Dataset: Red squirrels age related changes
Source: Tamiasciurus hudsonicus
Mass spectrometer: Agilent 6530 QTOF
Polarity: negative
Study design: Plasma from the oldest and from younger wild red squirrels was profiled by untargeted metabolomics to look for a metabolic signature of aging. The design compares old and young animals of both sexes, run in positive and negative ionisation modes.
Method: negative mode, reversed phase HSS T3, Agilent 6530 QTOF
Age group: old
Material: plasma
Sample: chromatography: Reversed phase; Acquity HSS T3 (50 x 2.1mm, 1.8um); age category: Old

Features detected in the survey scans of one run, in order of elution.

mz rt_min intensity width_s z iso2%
750.429 22.62 3.9e3 4 1 -
401.150 22.62 3.8e3 4 - -
648.376 22.62 3.5e3 3 - -
818.583 22.62 3.4e3 2 - -
967.610 22.62 3.2e3 3 1 -
760.425 22.62 2.9e3 11 - -
729.430 22.62 2.7e3 4 - -
978.673 22.62 2.2e3 2 - -
769.459 22.62 2.1e3 4 - -
759.591 22.62 2.1e3 2 - -
771.462 22.62 2.1e3 4 - -
599.333 22.62 1.9e3 7 - -
689.507 22.62 1.8e3 2 - -
822.481 22.62 1.7e3 5 - -
788.484 22.62 1.6e3 4 - -
873.533 22.62 1.6e3 13 - -
368.166 22.62 1.5e3 3 - -
964.535 22.62 1.3e3 7 - -
289.198 22.62 1.3e3 2 - -
749.428 22.62 1.3e3 5 - -
426.172 22.63 5.8e3 4 1 12
906.533 22.63 4.7e3 12 1 64
904.522 22.63 4.4e3 10 1 -
923.536 22.63 3.0e3 12 - -
764.443 22.63 2.8e3 9 - -
745.577 22.63 2.8e3 4 1 -
707.423 22.63 2.6e3 3 - -
932.549 22.63 2.4e3 5 - -
748.447 22.63 2.4e3 3 - -
440.151 22.63 2.4e3 4 - -
372.118 22.63 2.2e3 4 - -
760.590 22.63 2.2e3 3 - -
900.528 22.63 2.0e3 4 - -
714.405 22.63 2.0e3 4 - -
483.305 22.63 1.8e3 2 - -
736.420 22.63 1.8e3 4 - -
915.555 22.63 1.7e3 4 - -
403.147 22.63 1.6e3 4 - -
772.432 22.63 1.5e3 5 - -
756.444 22.63 1.3e3 4 - -
714.507 22.63 1.3e3 4 - -
542.337 22.64 4.8e3 3 1 -
690.416 22.64 4.1e3 5 - -
382.146 22.64 4.0e3 4 - -
620.363 22.64 3.3e3 2 - -
914.538 22.64 2.7e3 3 - -
907.536 22.64 2.6e3 12 - -
842.493 22.64 2.5e3 13 1 -
650.385 22.64 2.0e3 3 - -
916.555 22.64 1.8e3 5 1 -
651.416 22.64 1.7e3 4 - -
910.540 22.64 1.7e3 10 - -
878.533 22.64 1.6e3 4 - -
902.536 22.64 1.5e3 5 1 -
850.519 22.64 1.4e3 4 - -
918.539 22.64 1.4e3 8 - -
382.261 22.64 1.4e3 4 - -
431.315 22.64 1.3e3 3 - -
798.465 22.64 1.3e3 4 - -
954.562 22.64 1.2e3 3 - -
622.374 22.65 7.8e3 3 - -
874.523 22.65 3.7e3 11 - -
464.315 22.65 3.0e3 3 1 -
891.545 22.65 2.9e3 4 - -
678.406 22.65 2.8e3 5 - -
834.488 22.65 2.5e3 2 - -
948.551 22.65 2.4e3 5 - -
930.533 22.65 2.2e3 13 - -
774.450 22.65 2.1e3 7 1 -
639.389 22.65 2.0e3 4 - -
934.548 22.65 2.0e3 14 1 82
896.523 22.65 2.0e3 5 - -
920.522 22.65 1.9e3 12 - -
889.541 22.65 1.9e3 6 - -
134.890 22.65 1.6e3 5 - -
658.374 22.65 1.5e3 3 - -
803.475 22.65 1.4e3 5 - -
921.540 22.65 1.2e3 4 - -
672.370 22.66 7.3e3 2 1 -
682.405 22.66 4.7e3 3 - -
594.353 22.66 4.2e3 2 - -
804.485 22.66 3.4e3 3 1 -
577.424 22.66 2.8e3 2 - -
720.418 22.66 2.8e3 4 1 -
337.152 22.66 2.6e3 6 - -
858.502 22.66 2.2e3 15 - -
952.600 22.66 1.8e3 3 - -
898.521 22.66 1.7e3 14 1 -
307.227 22.66 1.6e3 3 - -
711.395 22.67 6.7e3 3 1 46
686.376 22.67 4.9e3 3 - -
986.616 22.67 3.2e3 3 - -
488.153 22.67 2.4e3 4 - -
860.509 22.67 2.3e3 14 - -
802.483 22.67 2.2e3 6 - -
960.583 22.67 1.5e3 3 - -
449.150 22.67 1.4e3 4 - -
705.373 22.67 5.7e3 3 - -
474.173 22.67 4.6e3 5 1 -
987.620 22.67 3.5e3 3 1 -
657.510 22.67 3.1e3 3 - -
940.653 22.67 3.0e3 4 - -
688.389 22.67 1.9e3 5 - -
964.868 22.67 1.5e3 3 - -
508.342 22.70 7.5e3 4 1 -
747.549 22.70 2.0e3 3 - -
596.361 22.70 1.8e3 3 - -
287.222 22.71 3.7e3 2 - -
901.584 22.71 3.5e3 2 1 73
670.395 22.71 2.8e3 5 1 -
828.499 22.71 2.0e3 6 - -
255.233 22.71 1.4e3 4 - -
610.376 22.72 6.1e3 3 1 -
561.336 22.72 4.3e3 5 - -
309.205 22.72 4.0e3 3 - -
587.507 22.72 3.6e3 2 - -
640.295 22.72 2.2e3 5 - -
834.515 22.72 2.1e3 5 1 -
548.300 22.72 1.9e3 3 - -
767.464 22.72 1.3e3 5 - -
392.295 22.72 7.1e3 3 - -
659.506 22.72 2.5e3 3 - -
827.595 22.73 6.4e3 2 - -
734.424 22.73 5.7e3 3 1 -
967.627 22.73 5.2e3 2 - -
754.449 22.73 5.0e3 4 - -
868.545 22.73 3.8e3 14 1 -
894.573 22.73 3.1e3 4 - -
942.624 22.73 2.9e3 3 - -
476.188 22.73 2.9e3 3 - -
396.224 22.73 1.5e3 2 - -
749.562 22.73 1.5e3 3 - -
690.402 22.74 4.3e3 3 1 -
363.208 22.74 4.0e3 3 - -
946.640 22.74 3.8e3 3 1 -
403.159 22.74 2.8e3 3 - -
932.651 22.74 2.5e3 2 - -
871.576 22.74 2.4e3 3 - -
603.437 22.74 2.3e3 3 - -
756.459 22.74 2.3e3 4 - -
426.302 22.74 1.8e3 2 - -
429.301 22.75 6.4e3 3 1 -
321.178 22.75 4.6e3 5 - -
361.193 22.75 4.1e3 3 - -
433.331 22.75 3.6e3 6 1 -
673.440 22.75 3.4e3 3 - -
988.673 22.75 2.3e3 3 - -
901.634 22.75 2.0e3 2 - -
976.669 22.75 1.9e3 4 - -
439.341 22.75 1.7e3 4 - -
660.394 22.75 1.7e3 5 - -
128.950 22.75 1.7e3 6 - -
681.399 22.75 1.5e3 3 - -
275.168 22.75 1.2e3 3 - -
828.604 22.76 7.4e3 2 - -
466.167 22.76 7.2e3 4 1 -
419.317 22.76 6.5e3 4 1 -
383.258 22.76 6.1e3 4 1 -
863.549 22.76 5.1e3 4 - -
701.407 22.76 4.4e3 5 1 -
431.316 22.76 4.2e3 4 1 -
436.125 22.76 3.1e3 3 - -
658.395 22.76 2.9e3 4 - -
442.158 22.76 2.8e3 3 - -
748.449 22.76 2.5e3 5 - -
742.433 22.76 2.3e3 6 - -
445.322 22.76 2.3e3 4 - -
456.142 22.76 2.3e3 3 - -
651.408 22.76 2.3e3 7 - -
639.419 22.76 2.1e3 3 - -
397.223 22.76 2.0e3 7 - -
443.298 22.76 2.0e3 2 - -
682.397 22.76 1.9e3 6 - -
132.940 22.76 1.8e3 3 - -
313.236 22.76 1.6e3 6 - -
768.474 22.76 1.6e3 4 1 -
380.268 22.76 1.4e3 4 - -
716.433 22.76 1.4e3 6 - -
424.152 22.76 1.4e3 2 - -
750.434 22.76 1.4e3 3 - -
585.369 22.76 1.3e3 5 - -
578.352 22.76 1.2e3 3 - -
883.677 22.77 6.5e3 3 1 -
506.326 22.77 6.1e3 3 - -
131.944 22.77 4.4e3 5 - -
684.423 22.77 4.2e3 6 - -
459.295 22.77 4.1e3 4 - -
387.255 22.77 3.6e3 2 - -
640.408 22.77 3.0e3 3 1 -
990.686 22.77 2.6e3 3 1 -
405.180 22.77 2.2e3 4 - -
652.386 22.77 2.1e3 8 - -
584.351 22.77 2.0e3 3 - -
762.455 22.77 1.9e3 9 - -
677.410 22.77 1.7e3 3 - -
628.519 22.77 1.6e3 3 - -
98.940 22.77 1.4e3 4 - -
747.474 22.77 1.3e3 8 - -
878.585 22.77 7.5e3 3 1 -
415.208 22.77 7.4e3 5 1 -
